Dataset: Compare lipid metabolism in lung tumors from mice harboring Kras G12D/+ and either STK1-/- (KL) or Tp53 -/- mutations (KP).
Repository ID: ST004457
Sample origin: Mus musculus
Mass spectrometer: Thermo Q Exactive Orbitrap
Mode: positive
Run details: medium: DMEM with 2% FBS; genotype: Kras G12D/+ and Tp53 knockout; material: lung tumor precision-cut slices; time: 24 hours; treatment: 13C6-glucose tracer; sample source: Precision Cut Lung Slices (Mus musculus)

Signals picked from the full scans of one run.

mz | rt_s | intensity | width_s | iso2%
636.496 | 690 | 2.3e6 | 5 | -
740.513 | 690 | 1.7e6 | 3 | -
864.639 | 690 | 1.4e6 | 6 | -
639.506 | 690 | 1.4e6 | 4 | -
779.588 | 690 | 1.2e6 | 5 | -
749.551 | 690 | 9.8e5 | 14 | -
1507.121 | 690 | 9.6e5 | 3 | 72
870.598 | 690 | 8.7e5 | 5 | -
712.724 | 690 | 8.2e5 | 5 | -
641.513 | 690 | 7.8e5 | 5 | -
715.612 | 691 | 6.0e6 | 5 | -
709.593 | 691 | 4.5e6 | 4 | -
717.620 | 691 | 4.0e6 | 4 | 32
741.529 | 691 | 9.9e5 | 3 | -
643.519 | 691 | 7.3e5 | 5 | -
613.555 | 691 | 2.2e6 | 6 | -
1558.140 | 691 | 1.3e6 | 3 | 57
1564.113 | 691 | 1.2e6 | 8 | 63
776.579 | 691 | 1.1e6 | 7 | -
692.549 | 691 | 7.7e5 | 7 | -
717.514 | 692 | 3.4e6 | 6 | -
1511.135 | 692 | 3.3e6 | 4 | 41
712.526 | 692 | 2.0e6 | 5 | -
1470.110 | 692 | 9.0e5 | 7 | -
1590.126 | 692 | 8.0e5 | 4 | -
1592.140 | 692 | 7.6e5 | 4 | -
688.492 | 692 | 7.0e5 | 4 | -
690.543 | 692 | 4.4e6 | 13 | -
579.534 | 692 | 2.7e6 | 9 | -
774.595 | 692 | 1.7e6 | 3 | -
748.548 | 692 | 1.5e6 | 13 | -
1432.182 | 692 | 1.2e6 | 3 | -
961.539 | 692 | 1.0e6 | 4 | -
826.558 | 692 | 9.1e5 | 8 | -
694.599 | 692 | 9.0e5 | 5 | -
1533.136 | 692 | 8.8e5 | 4 | -
1536.147 | 692 | 7.1e5 | 4 | -
836.521 | 692 | 6.7e5 | 5 | -
865.579 | 693 | 3.5e6 | 6 | 18
1467.100 | 693 | 2.9e6 | 5 | -
1417.132 | 693 | 2.5e6 | 4 | -
793.596 | 693 | 1.5e6 | 6 | -
1563.109 | 693 | 1.2e6 | 10 | -
1430.175 | 693 | 1.1e6 | 2 | -
795.603 | 693 | 1.1e6 | 4 | -
1428.168 | 693 | 9.1e5 | 4 | -
1447.102 | 693 | 8.9e5 | 3 | -
688.581 | 693 | 3.9e6 | 6 | -
582.544 | 693 | 3.8e6 | 5 | -
868.589 | 693 | 1.7e6 | 6 | -
1560.098 | 693 | 1.2e6 | 4 | 59
1500.132 | 693 | 1.2e6 | 4 | -
1475.127 | 693 | 8.4e5 | 4 | -
1462.084 | 694 | 6.5e6 | 7 | -
700.573 | 694 | 6.3e6 | 5 | 14
832.575 | 694 | 3.6e6 | 7 | -
682.561 | 694 | 2.8e6 | 6 | -
688.527 | 694 | 2.7e6 | 12 | -
792.553 | 694 | 2.5e6 | 6 | 24
1536.099 | 694 | 2.5e6 | 6 | -
812.522 | 694 | 2.2e6 | 5 | -
538.518 | 694 | 1.5e6 | 4 | -
789.583 | 694 | 1.1e6 | 4 | -
1424.065 | 694 | 1.0e6 | 5 | -
762.542 | 694 | 9.0e5 | 6 | -
875.004 | 694 | 8.8e5 | 3 | -
886.619 | 694 | 7.8e5 | 6 | -
1489.097 | 694 | 6.4e6 | 9 | -
882.606 | 694 | 4.0e6 | 6 | 14
520.508 | 694 | 2.2e6 | 9 | -
791.589 | 694 | 1.9e6 | 4 | -
795.563 | 694 | 1.0e6 | 6 | -
1518.072 | 694 | 8.9e5 | 6 | -
1498.129 | 694 | 8.9e5 | 8 | -
737.549 | 694 | 8.7e5 | 5 | -
816.535 | 694 | 6.7e5 | 5 | -
1540.112 | 695 | 3.1e6 | 10 | -
1436.069 | 695 | 2.4e6 | 6 | -
1448.189 | 695 | 1.3e6 | 5 | -
765.584 | 695 | 1.1e6 | 8 | -
1571.110 | 695 | 8.7e5 | 6 | -
801.977 | 695 | 6.9e5 | 5 | -
697.509 | 695 | 6.8e5 | 3 | -
737.641 | 695 | 3.6e6 | 6 | -
885.616 | 695 | 1.5e6 | 6 | -
744.493 | 695 | 9.3e5 | 7 | -
1453.094 | 696 | 2.1e6 | 4 | -
658.575 | 696 | 1.6e6 | 7 | -
813.525 | 696 | 1.2e6 | 6 | -
1477.096 | 696 | 9.7e5 | 9 | -
1519.076 | 696 | 7.6e5 | 5 | -
815.562 | 696 | 5.9e6 | 7 | 18
729.523 | 696 | 5.5e6 | 6 | -
888.013 | 696 | 2.2e6 | 4 | -
1450.083 | 696 | 2.0e6 | 5 | -
935.632 | 696 | 1.2e6 | 6 | -
918.606 | 696 | 1.2e6 | 3 | -
1444.037 | 696 | 1.1e6 | 5 | -
929.835 | 696 | 8.6e5 | 8 | -
676.527 | 696 | 8.2e5 | 4 | -
660.582 | 696 | 6.7e5 | 5 | -
768.553 | 697 | 7.8e6 | 6 | 16
788.522 | 697 | 6.9e6 | 6 | -
655.565 | 697 | 6.7e6 | 7 | 21
932.621 | 697 | 4.9e6 | 6 | 27
771.563 | 697 | 4.4e6 | 5 | -
720.495 | 697 | 4.2e6 | 6 | -
915.595 | 697 | 3.4e6 | 5 | 35
512.197 | 697 | 2.8e6 | 6 | -
777.564 | 697 | 2.8e6 | 5 | -
815.486 | 697 | 2.0e6 | 4 | -
742.519 | 697 | 1.7e6 | 9 | -
1263.830 | 697 | 1.6e6 | 6 | -
536.165 | 697 | 1.2e6 | 4 | -
815.531 | 697 | 1.1e6 | 6 | -
860.314 | 697 | 1.0e6 | 4 | -
537.165 | 697 | 8.5e5 | 3 | -
1452.090 | 697 | 7.4e5 | 5 | -
791.532 | 698 | 4.3e6 | 5 | 17
738.541 | 698 | 3.8e6 | 5 | -
1512.099 | 698 | 3.8e6 | 5 | -
667.500 | 698 | 1.4e6 | 4 | -
1502.142 | 698 | 1.0e6 | 6 | -
659.579 | 698 | 8.4e5 | 4 | -
608.560 | 698 | 7.0e6 | 8 | 23
794.590 | 698 | 5.7e6 | 4 | -
1488.095 | 698 | 5.3e6 | 9 | -
664.491 | 698 | 3.8e6 | 6 | 19
1496.088 | 698 | 3.4e6 | 4 | 32
691.546 | 698 | 1.8e6 | 7 | -
658.237 | 698 | 1.2e6 | 5 | -
1629.964 | 698 | 1.2e6 | 4 | -
1775.023 | 698 | 1.1e6 | 4 | -
836.791 | 698 | 1.1e6 | 4 | -
767.589 | 698 | 1.0e6 | 8 | -
1483.095 | 698 | 9.4e5 | 4 | -
864.571 | 698 | 7.8e5 | 6 | -
778.536 | 698 | 7.3e5 | 4 | -
736.584 | 699 | 5.2e6 | 4 | -
888.515 | 699 | 2.5e6 | 5 | -
704.522 | 699 | 2.0e6 | 4 | -
778.566 | 699 | 1.5e6 | 4 | -
826.558 | 699 | 1.0e6 | 6 | -
781.574 | 699 | 1.0e6 | 5 | -
856.774 | 699 | 1.0e6 | 4 | -
973.737 | 699 | 7.4e5 | 6 | -
888.792 | 699 | 7.0e5 | 4 | -
641.303 | 699 | 3.2e6 | 4 | -
814.983 | 699 | 1.9e6 | 5 | -
800.610 | 699 | 1.8e6 | 5 | -
640.587 | 699 | 1.1e6 | 5 | -
766.591 | 699 | 8.0e5 | 10 | -
876.792 | 699 | 7.5e5 | 5 | -
932.863 | 699 | 7.3e5 | 6 | -
767.531 | 700 | 5.7e6 | 5 | 11
657.234 | 700 | 3.4e6 | 5 | -
908.621 | 700 | 1.6e6 | 5 | -
678.543 | 700 | 1.6e6 | 4 | -
923.779 | 700 | 1.2e6 | 7 | -
726.507 | 700 | 1.1e6 | 4 | -
1628.961 | 700 | 8.5e5 | 7 | -
623.502 | 700 | 7.2e5 | 5 | -
740.558 | 700 | 6.3e6 | 4 | 10
672.495 | 700 | 1.8e6 | 10 | -
891.595 | 700 | 1.6e6 | 5 | -
702.506 | 700 | 1.3e6 | 4 | -
972.734 | 700 | 1.1e6 | 6 | -
788.559 | 700 | 8.8e5 | 12 | -
841.808 | 700 | 7.7e5 | 5 | -
921.773 | 700 | 7.3e5 | 6 | -
1547.105 | 700 | 7.2e5 | 5 | -
543.547 | 701 | 7.6e6 | 4 | -
518.492 | 701 | 7.2e6 | 5 | -
743.531 | 701 | 5.8e6 | 5 | -
631.565 | 701 | 3.8e6 | 5 | -
1580.110 | 701 | 2.5e6 | 4 | 59
634.575 | 701 | 1.1e6 | 8 | -
1459.155 | 701 | 9.5e5 | 4 | -
524.530 | 701 | 6.9e5 | 3 | -
536.503 | 701 | 5.4e6 | 5 | -
1519.130 | 701 | 4.0e6 | 3 | 42
1436.124 | 701 | 2.2e6 | 5 | -
909.624 | 701 | 1.3e6 | 5 | -
750.612 | 702 | 5.3e6 | 7 | -
759.643 | 702 | 4.9e6 | 6 | 80
755.629 | 702 | 4.1e6 | 6 | 96
714.542 | 702 | 3.7e6 | 8 | -
763.657 | 702 | 2.0e6 | 6 | -
770.510 | 702 | 1.3e6 | 9 | -
1544.087 | 702 | 1.0e6 | 5 | -
1546.098 | 702 | 1.0e6 | 4 | -
1473.068 | 702 | 1.0e6 | 5 | -
1566.130 | 702 | 9.7e5 | 6 | -
765.665 | 702 | 8.5e5 | 5 | -
1479.103 | 702 | 7.6e5 | 9 | -
752.619 | 702 | 2.5e6 | 8 | -
717.561 | 702 | 1.4e6 | 8 | -
1476.090 | 702 | 1.0e6 | 5 | -
1428.042 | 702 | 9.6e5 | 3 | -
1528.124 | 702 | 8.3e5 | 4 | -
